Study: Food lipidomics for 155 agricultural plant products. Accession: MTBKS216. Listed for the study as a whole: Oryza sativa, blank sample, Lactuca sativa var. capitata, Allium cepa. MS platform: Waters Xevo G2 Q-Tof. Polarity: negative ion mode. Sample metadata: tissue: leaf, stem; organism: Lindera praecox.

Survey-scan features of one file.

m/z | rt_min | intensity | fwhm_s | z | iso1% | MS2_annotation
506.341 | 3.63 | 2.3e3 | 7 | 1 | 50 |
843.413 | 3.63 | 1.4e3 | 13 | 1 | 63 |
959.587 | 3.63 | 1.3e3 | 7 | - | - |
355.319 | 3.63 | 8.4e2 | 13 | - | - |
829.513 | 3.66 | 5.1e3 | 5 | - | - |
535.436 | 3.66 | 1.1e3 | 6 | - | - |
817.511 | 3.68 | 4.4e4 | 5 | 1 | 50 |
409.369 | 3.68 | 1.4e3 | 12 | - | - |
1562.001 | 3.68 | 8.8e2 | 9 | - | - |
1000.576 | 3.70 | 1.7e3 | 4 | - | - |
983.591 | 3.72 | 3.2e4 | 5 | 1 | 62 |
937.582 | 3.72 | 4.9e3 | 8 | - | - |
835.525 | 3.72 | 3.2e3 | 7 | - | - |
986.597 | 3.72 | 2.1e3 | 5 | - | - |
861.669 | 3.74 | 1.1e3 | 9 | - | - |
758.539 | 3.77 | 4.1e4 | 6 | - | - | C41H76NO11-
712.534 | 3.77 | 2.2e4 | 6 | 1 | 49 | C40H75NO9 [M-H]-
760.546 | 3.77 | 5.6e3 | 6 | 1 | 15 |
858.535 | 3.77 | 3.4e3 | 8 | 1 | 60 |
857.549 | 3.77 | 1.4e3 | 8 | - | - |
819.522 | 3.80 | 5.9e5 | 6 | 1 | 49 |
1595.046 | 3.80 | 9.7e3 | 6 | - | - |
1009.607 | 3.80 | 6.9e3 | 6 | - | - |
837.516 | 3.80 | 5.5e3 | 8 | - | - |
277.217 | 3.80 | 4.2e3 | 8 | - | - |
1521.016 | 3.80 | 3.5e3 | 6 | - | - |
775.529 | 3.80 | 3.4e3 | 8 | - | - |
811.497 | 3.80 | 2.0e3 | 12 | - | - |
934.506 | 3.80 | 1.8e3 | 7 | - | - |
513.303 | 3.80 | 1.6e3 | 8 | - | - |
158.976 | 3.80 | 1.3e3 | 17 | - | - |
745.500 | 3.84 | 1.5e4 | 14 | 1 | 43 | PG 34:2, C40H75O10P [M-H]-
824.542 | 3.84 | 1.0e4 | 10 | 1 | 51 | PC 36:5, C44H78NO8P [M+HCOO]-
843.526 | 3.84 | 7.6e3 | 8 | 1 | 47 |
793.508 | 3.84 | 2.9e3 | 11 | 1 | 25 |
810.507 | 3.84 | 1.2e3 | 10 | - | - |
1460.042 | 3.84 | 1.1e3 | 6 | - | - |
959.591 | 3.87 | 1.2e5 | 8 | 1 | 57 |
913.587 | 3.87 | 1.6e4 | 11 | - | - |
973.608 | 3.87 | 3.6e3 | 8 | - | - |
509.398 | 3.87 | 1.3e3 | 10 | 1 | 39 |
963.605 | 3.87 | 9.6e2 | 12 | - | - |
795.523 | 3.90 | 1.0e4 | 16 | 1 | 52 |
813.517 | 3.90 | 1.2e3 | 14 | - | - |
985.606 | 3.93 | 3.5e4 | 7 | - | - |
800.541 | 3.96 | 3.9e4 | 7 | 1 | 51 | PC 34:3, C42H78NO8P [M+HCOO]-
721.498 | 3.96 | 2.8e4 | 11 | - | - | PG 32:0, C38H75O10P [M-H]-
821.539 | 3.99 | 7.2e4 | 8 | - | - |
712.489 | 3.99 | 2.0e4 | 6 | 1 | 44 | PE 34:3, C39H72NO8P [M-H]-
838.528 | 3.99 | 3.2e3 | 6 | 1 | 58 |
535.411 | 3.99 | 2.7e3 | 8 | - | - |
383.353 | 3.99 | 1.6e3 | 13 | - | - |
935.520 | 3.99 | 8.4e2 | 12 | - | - |
747.516 | 4.02 | 7.4e4 | 8 | 1 | 45 | C40H76O10P-
738.509 | 4.02 | 1.2e4 | 6 | 1 | 57 | PE 36:4, C41H74NO8P [M-H]-
1496.035 | 4.02 | 1.1e4 | 6 | - | - |
826.557 | 4.02 | 9.9e3 | 10 | 1 | 47 |
1524.050 | 4.02 | 4.6e3 | 6 | 1 | 102 |
1498.040 | 4.02 | 3.7e3 | 10 | - | - |
961.611 | 4.09 | 2.2e4 | 7 | 1 | 56 |
809.544 | 4.09 | 3.0e3 | 7 | - | - |
849.563 | 4.09 | 1.3e3 | 10 | - | - |
487.403 | 4.12 | 3.6e3 | 4 | - | - |
864.554 | 4.12 | 1.2e3 | 10 | 1 | 52 |
735.520 | 4.13 | 1.1e3 | 4 | 1 | 54 |
776.543 | 4.13 | 9.9e2 | 10 | 1 | 50 |
977.615 | 4.13 | 8.3e2 | 9 | - | - |
764.528 | 4.14 | 1.3e3 | 3 | - | - |
911.517 | 4.15 | 1.1e3 | 5 | - | - |
797.543 | 4.16 | 4.8e4 | 4 | 1 | 49 |
814.536 | 4.16 | 5.9e3 | 5 | 1 | 60 |
787.517 | 4.16 | 3.7e3 | 5 | 1 | 55 |
836.558 | 4.16 | 1.9e3 | 3 | 1 | 59 |
835.558 | 4.16 | 1.8e3 | 5 | - | - |
751.539 | 4.16 | 1.7e3 | 3 | - | - |
912.533 | 4.16 | 1.0e3 | 3 | - | - |
811.563 | 4.16 | 9.1e2 | 4 | - | - |
1555.111 | 4.16 | 8.4e2 | 3 | - | - |
761.541 | 4.18 | 1.1e3 | 9 | - | - |
802.562 | 4.20 | 2.1e4 | 9 | 1 | 47 |
511.416 | 4.20 | 5.1e3 | 11 | 1 | 31 |
1467.050 | 4.20 | 2.6e3 | 8 | 1 | 90 |
1472.063 | 4.20 | 1.1e3 | 7 | 1 | 94 |
823.558 | 4.22 | 3.4e4 | 7 | 1 | 47 |
714.509 | 4.22 | 2.2e4 | 7 | 1 | 47 | PE 34:2, C39H74NO8P [M-H]-
987.630 | 4.22 | 1.2e4 | 6 | 1 | 53 |
1493.070 | 4.22 | 2.4e3 | 6 | 1 | 120 |
941.619 | 4.22 | 1.4e3 | 7 | - | - |
538.433 | 4.22 | 1.2e3 | 7 | - | - |
840.550 | 4.25 | 5.8e3 | 10 | 1 | 41 |
537.433 | 4.25 | 4.0e3 | 13 | 1 | 35 |
813.531 | 4.25 | 2.9e3 | 9 | - | - |
937.534 | 4.25 | 1.3e3 | 8 | - | - |
777.559 | 4.25 | 1.1e3 | 10 | 1 | 47 |
178.841 | 4.30 | 2.7e3 | 9 | - | - |
963.624 | 4.32 | 1.2e4 | 5 | 1 | 54 |
749.532 | 4.32 | 9.0e3 | 5 | 1 | 42 | PG 34:0, C40H79O10P [M-H]-
953.595 | 4.32 | 4.0e3 | 4 | 1 | 55 |
866.563 | 4.32 | 3.7e3 | 4 | 1 | 49 |
980.620 | 4.32 | 3.2e3 | 4 | 1 | 58 |
